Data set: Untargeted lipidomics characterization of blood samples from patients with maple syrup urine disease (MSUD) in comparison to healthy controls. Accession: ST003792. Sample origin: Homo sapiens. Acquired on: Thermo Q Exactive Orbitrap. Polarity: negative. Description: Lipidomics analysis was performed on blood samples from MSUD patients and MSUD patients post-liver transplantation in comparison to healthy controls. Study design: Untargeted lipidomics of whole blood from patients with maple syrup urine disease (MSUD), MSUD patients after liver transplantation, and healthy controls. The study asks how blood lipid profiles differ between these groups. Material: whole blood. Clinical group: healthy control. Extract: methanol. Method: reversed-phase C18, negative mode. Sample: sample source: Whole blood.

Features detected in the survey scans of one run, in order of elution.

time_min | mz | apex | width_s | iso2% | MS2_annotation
0.19 | 329.031 | 5.2e7 | 3 | - |
0.19 | 291.084 | 1.9e7 | 3 | - | EDTA, C10H16N2O8 [M-H]-
0.19 | 348.001 | 1.4e7 | 3 | - |
0.19 | 611.145 | 1.3e7 | 3 | 9 |
0.19 | 305.069 | 5.0e6 | 3 | - |
0.19 | 347.004 | 3.1e6 | 4 | - |
0.19 | 338.989 | 2.6e6 | 3 | - |
0.19 | 264.952 | 1.4e6 | 3 | - |
0.19 | 426.023 | 8.4e5 | 7 | - |
0.21 | 313.053 | 4.8e7 | 4 | 14 |
0.21 | 347.040 | 1.9e7 | 4 | - |
0.21 | 306.077 | 1.0e7 | 4 | - |
0.21 | 351.012 | 1.0e7 | 4 | - |
0.21 | 335.035 | 9.2e6 | 4 | 13 |
0.21 | 164.011 | 8.9e6 | 4 | - |
0.21 | 346.056 | 7.0e6 | 4 | - |
0.21 | 146.045 | 6.2e6 | 4 | - |
0.21 | 195.050 | 5.5e6 | 4 | - |
0.21 | 156.022 | 4.8e6 | 4 | - |
0.21 | 343.995 | 4.4e6 | 4 | - |
0.21 | 133.013 | 2.7e6 | 4 | - |
0.21 | 633.128 | 1.6e6 | 4 | - |
0.21 | 338.067 | 1.5e6 | 4 | - |
0.21 | 649.099 | 1.4e6 | 4 | - |
0.21 | 369.983 | 1.3e6 | 4 | - |
0.21 | 565.048 | 1.1e6 | 3 | - |
0.21 | 352.997 | 1.0e6 | 4 | - |
0.21 | 259.023 | 7.9e5 | 5 | - |
0.21 | 368.985 | 7.4e5 | 4 | - |
0.21 | 284.033 | 5.6e5 | 4 | - |
0.21 | 229.012 | 5.6e5 | 4 | - |
0.21 | 261.038 | 3.4e5 | 4 | - |
0.23 | 215.033 | 7.7e7 | 5 | - |
0.23 | 167.020 | 1.6e7 | 4 | - |
0.23 | 187.006 | 6.3e6 | 5 | - |
0.23 | 366.987 | 3.5e6 | 5 | - |
0.23 | 145.061 | 3.3e6 | 4 | - |
0.23 | 132.029 | 3.2e6 | 4 | - |
0.23 | 128.034 | 2.6e6 | 4 | - |
0.23 | 168.990 | 1.1e6 | 5 | - |
0.23 | 369.022 | 1.0e6 | 5 | - |
0.23 | 129.055 | 1.0e6 | 6 | - |
0.23 | 328.059 | 9.1e5 | 5 | - |
0.23 | 384.997 | 8.3e5 | 6 | - |
0.23 | 180.066 | 8.1e5 | 6 | - |
0.23 | 385.957 | 7.1e5 | 5 | - |
0.23 | 433.014 | 6.7e5 | 6 | - |
0.23 | 203.020 | 5.2e5 | 5 | - |
0.23 | 168.027 | 4.7e5 | 4 | - |
0.23 | 149.045 | 3.1e5 | 5 | - |
0.25 | 179.055 | 4.8e6 | 7 | - |
0.25 | 252.045 | 3.0e6 | 7 | - |
0.25 | 171.027 | 1.9e6 | 5 | - |
0.25 | 135.030 | 1.0e6 | 4 | - |
0.25 | 448.989 | 8.8e5 | 5 | - |
0.25 | 154.061 | 7.5e5 | 7 | - |
0.25 | 161.045 | 7.5e5 | 7 | - |
0.25 | 198.975 | 5.6e5 | 4 | - |
0.25 | 286.935 | 4.8e5 | 6 | - |
0.25 | 376.946 | 3.7e5 | 5 | - |
0.25 | 143.034 | 3.7e5 | 5 | - |
0.25 | 360.972 | 3.3e5 | 6 | - |
0.27 | 130.086 | 3.5e6 | 6 | - |
0.27 | 212.090 | 2.1e6 | 5 | - |
0.27 | 239.077 | 2.0e6 | 5 | - |
0.27 | 164.071 | 1.6e6 | 6 | - |
0.27 | 228.064 | 1.0e6 | 4 | - |
0.27 | 394.930 | 1.0e6 | 6 | - |
0.27 | 132.945 | 1.0e6 | 7 | - |
0.27 | 312.927 | 9.7e5 | 6 | - |
0.27 | 296.953 | 9.6e5 | 6 | - |
0.27 | 198.074 | 7.8e5 | 5 | - |
0.27 | 246.075 | 6.5e5 | 4 | - |
0.27 | 412.902 | 5.9e5 | 6 | - |
0.27 | 203.082 | 5.7e5 | 6 | - |
0.27 | 314.906 | 5.5e5 | 6 | - |
0.27 | 574.911 | 5.1e5 | 6 | - |
0.27 | 214.949 | 5.0e5 | 5 | - |
0.27 | 337.055 | 4.7e5 | 4 | - |
0.27 | 214.049 | 4.6e5 | 6 | - |
0.27 | 314.925 | 4.1e5 | 6 | - |
0.27 | 494.905 | 4.0e5 | 6 | - |
0.29 | 141.016 | 3.0e7 | 8 | 1 |
0.29 | 320.997 | 4.9e6 | 7 | 6 |
0.29 | 238.994 | 4.5e6 | 7 | 6 |
0.29 | 223.020 | 3.1e6 | 8 | - |
0.29 | 403.001 | 2.5e6 | 6 | - |
0.29 | 500.978 | 2.2e6 | 6 | 16 |
0.29 | 305.024 | 1.9e6 | 7 | - |
0.29 | 598.955 | 1.9e6 | 7 | 19 |
0.29 | 410.904 | 1.1e6 | 6 | - |
0.29 | 582.981 | 8.4e5 | 6 | - |
0.29 | 492.907 | 7.9e5 | 6 | - |
0.29 | 508.881 | 7.8e5 | 7 | - |
0.29 | 485.004 | 7.2e5 | 6 | - |
0.29 | 590.885 | 7.2e5 | 6 | - |
0.29 | 311.666 | 6.7e5 | 7 | - |
0.29 | 606.859 | 6.2e5 | 6 | - |
0.29 | 387.027 | 6.2e5 | 6 | - |
0.29 | 263.628 | 6.2e5 | 7 | - |
0.29 | 688.862 | 5.9e5 | 6 | - |
0.29 | 328.901 | 5.5e5 | 7 | - |
0.29 | 426.878 | 4.9e5 | 7 | - |
0.29 | 510.879 | 4.7e5 | 7 | - |
0.29 | 672.888 | 4.3e5 | 6 | - |
0.29 | 704.835 | 4.2e5 | 5 | - |
0.29 | 608.857 | 4.2e5 | 5 | - |
0.29 | 786.839 | 4.1e5 | 5 | - |
0.29 | 592.883 | 4.0e5 | 6 | - |
0.29 | 690.861 | 3.4e5 | 5 | - |
0.29 | 770.865 | 3.4e5 | 5 | - |
0.31 | 156.990 | 2.3e7 | 8 | 8 |
0.31 | 434.948 | 6.3e6 | 7 | 21 |
0.31 | 336.972 | 6.1e6 | 7 | 13 |
0.31 | 418.975 | 5.6e6 | 7 | 13 |
0.31 | 352.945 | 3.6e6 | 7 | 22 |
0.31 | 516.952 | 3.5e6 | 7 | 24 |
0.31 | 169.065 | 2.9e6 | 4 | - |
0.31 | 532.926 | 2.9e6 | 7 | 31 |
0.31 | 450.923 | 2.7e6 | 7 | 28 |
0.31 | 614.929 | 2.4e6 | 7 | 25 |
0.31 | 254.968 | 1.9e6 | 7 | 16 |
0.31 | 630.903 | 1.8e6 | 6 | 36 |
0.31 | 170.073 | 1.5e6 | 4 | - |
0.31 | 712.906 | 1.4e6 | 5 | 39 |
0.31 | 696.932 | 1.3e6 | 5 | 29 |
0.31 | 548.900 | 1.1e6 | 6 | - |
0.31 | 259.112 | 1.1e6 | 4 | - |
0.31 | 327.064 | 8.8e5 | 4 | - |
0.31 | 728.880 | 8.0e5 | 5 | - |
0.31 | 392.938 | 7.9e5 | 7 | - |
0.31 | 474.941 | 7.9e5 | 5 | - |
0.31 | 311.091 | 7.8e5 | 4 | - |
0.31 | 185.096 | 7.2e5 | 4 | - |
0.31 | 376.964 | 7.0e5 | 6 | - |
0.31 | 490.915 | 7.0e5 | 5 | - |
0.31 | 680.958 | 6.7e5 | 5 | - |
0.31 | 794.909 | 6.5e5 | 5 | - |
0.31 | 810.883 | 6.1e5 | 6 | - |
0.31 | 654.864 | 6.0e5 | 5 | - |
0.31 | 646.877 | 5.9e5 | 5 | - |
0.31 | 294.961 | 5.0e5 | 6 | - |
0.31 | 638.890 | 5.0e5 | 5 | - |
0.31 | 556.887 | 4.8e5 | 5 | - |
0.31 | 778.935 | 4.6e5 | 5 | - |
0.31 | 752.841 | 4.5e5 | 5 | - |
0.31 | 892.886 | 4.0e5 | 5 | - |
0.31 | 550.897 | 3.9e5 | 6 | - |
0.31 | 670.838 | 3.8e5 | 5 | - |
0.31 | 908.860 | 3.8e5 | 5 | - |
0.31 | 736.868 | 3.8e5 | 5 | - |
0.31 | 408.912 | 3.8e5 | 6 | - |
0.31 | 572.918 | 3.7e5 | 5 | - |
0.31 | 458.967 | 3.7e5 | 6 | - |
0.31 | 834.845 | 3.7e5 | 5 | - |
0.31 | 572.861 | 3.4e5 | 6 | - |
0.33 | 255.631 | 9.5e5 | 3 | - |
0.33 | 367.213 | 8.3e5 | 6 | - |
0.35 | 327.218 | 4.1e5 | 6 | - |
0.35 | 144.044 | 3.8e5 | 5 | - |
0.37 | 564.258 | 4.2e5 | 8 | - |
0.37 | 145.097 | 3.9e5 | 15 | - |
0.38 | 464.302 | 1.0e6 | 4 | 5 |
0.38 | 367.159 | 5.8e5 | 5 | - |
0.40 | 514.285 | 3.2e5 | 4 | - |
0.46 | 369.174 | 6.1e5 | 5 | 4 |
0.47 | 351.218 | 6.6e5 | 10 | 2 |
0.52 | 201.025 | 1.4e6 | 122 | - |
0.52 | 507.224 | 6.6e5 | 4 | 6 |
0.55 | 157.122 | 3.5e5 | 8 | - |
0.56 | 448.307 | 2.6e6 | 4 | 5 |
0.62 | 498.290 | 5.6e5 | 5 | 3 |
0.73 | 311.223 | 1.6e6 | 13 | 2 | C18H31O4-
1.00 | 223.028 | 5.2e5 | 8 | 10 |
1.00 | 239.060 | 3.8e5 | 8 | 10 |
1.38 | 235.974 | 4.5e5 | 113 | - |
1.39 | 234.976 | 4.0e5 | 119 | - |
1.45 | 295.228 | 1.5e6 | 4 | 2 |
1.47 | 265.148 | 1.1e6 | 3 | 4 |
1.48 | 445.200 | 7.9e5 | 4 | 4 |
1.50 | 293.213 | 4.9e5 | 8 | - |
1.50 | 319.228 | 4.0e5 | 3 | - |
1.52 | 297.153 | 1.6e6 | 5 | 4 |
1.54 | 494.289 | 3.9e5 | 4 | 5 |
1.55 | 473.218 | 1.6e6 | 7 | 5 |
1.59 | 319.228 | 4.5e5 | 5 | 3 |
1.63 | 199.170 | 5.3e5 | 4 | - |
1.68 | 295.228 | 1.9e6 | 5 | 2 |
1.68 | 313.079 | 3.2e5 | 4 | - |
1.69 | 297.244 | 6.0e6 | 4 | 2 |
1.69 | 492.220 | 3.6e5 | 4 | - |
1.70 | 478.294 | 4.5e5 | 3 | - |
1.71 | 311.169 | 7.0e6 | 4 | 4 | C17H27O3S-
1.74 | 674.184 | 1.9e6 | 14 | 11 |
1.75 | 632.173 | 1.2e6 | 11 | 10 |
1.75 | 674.219 | 6.7e5 | 11 | 10 |
1.77 | 619.290 | 3.3e5 | 3 | 7 |
1.81 | 378.242 | 3.2e6 | 4 | 3 |
1.82 | 271.228 | 7.3e5 | 3 | - |
1.83 | 526.315 | 1.3e6 | 3 | 4 |
